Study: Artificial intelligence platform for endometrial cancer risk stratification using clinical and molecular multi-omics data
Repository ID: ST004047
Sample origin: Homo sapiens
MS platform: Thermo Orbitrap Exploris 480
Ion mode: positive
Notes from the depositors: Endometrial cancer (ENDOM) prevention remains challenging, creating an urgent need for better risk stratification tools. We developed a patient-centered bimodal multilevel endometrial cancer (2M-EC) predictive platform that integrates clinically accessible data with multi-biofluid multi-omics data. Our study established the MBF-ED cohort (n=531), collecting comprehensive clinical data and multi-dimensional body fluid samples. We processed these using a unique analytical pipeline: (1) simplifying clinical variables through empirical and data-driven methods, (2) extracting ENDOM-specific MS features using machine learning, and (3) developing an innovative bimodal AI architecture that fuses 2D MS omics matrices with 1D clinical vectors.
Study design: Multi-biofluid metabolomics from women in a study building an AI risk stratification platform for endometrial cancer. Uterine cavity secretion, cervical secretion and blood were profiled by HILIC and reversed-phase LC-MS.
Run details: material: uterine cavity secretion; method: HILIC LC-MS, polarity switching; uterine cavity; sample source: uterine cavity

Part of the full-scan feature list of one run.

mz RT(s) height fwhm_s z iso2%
603.929 412 2.2e6 15 - -
925.022 412 2.1e6 12 - -
779.918 412 2.0e6 13 - -
521.926 412 2.0e6 10 - -
803.879 412 1.9e6 11 - -
796.957 412 1.8e6 5 - -
632.952 412 1.8e6 7 - -
745.837 412 1.7e6 11 - -
733.856 412 1.7e6 15 - -
885.882 412 1.6e6 13 - -
198.085 412 1.2e6 7 - -
933.804 412 1.1e6 11 - -
1068.789 412 1.1e6 13 - -
739.417 412 9.6e5 10 - -
669.396 412 9.5e5 8 - -
878.961 412 8.0e5 9 - -
939.867 412 7.9e5 14 - -
299.009 412 7.2e5 16 - -
670.904 412 7.0e5 6 - -
688.958 412 6.2e5 8 - -
454.890 412 6.1e5 19 - -
199.978 412 6.0e5 7 - -
87.220 412 4.9e5 11 - -
444.098 412 3.4e6 8 1 -
645.936 412 2.5e6 16 1 -
220.067 412 2.4e6 9 - -
457.969 412 2.1e6 17 1 -
656.913 412 2.1e6 15 - -
849.939 412 1.8e6 12 - -
930.934 412 1.6e6 9 1 -
844.879 412 1.5e6 14 - -
896.853 412 1.4e6 17 - -
837.959 412 1.4e6 5 - -
762.020 412 1.2e6 13 - -
979.864 412 1.2e6 14 - -
1126.832 412 1.2e6 12 - -
228.022 412 1.1e6 16 - -
444.983 412 1.0e6 8 - -
967.885 412 9.8e5 13 2 -
130.958 412 8.9e5 21 - -
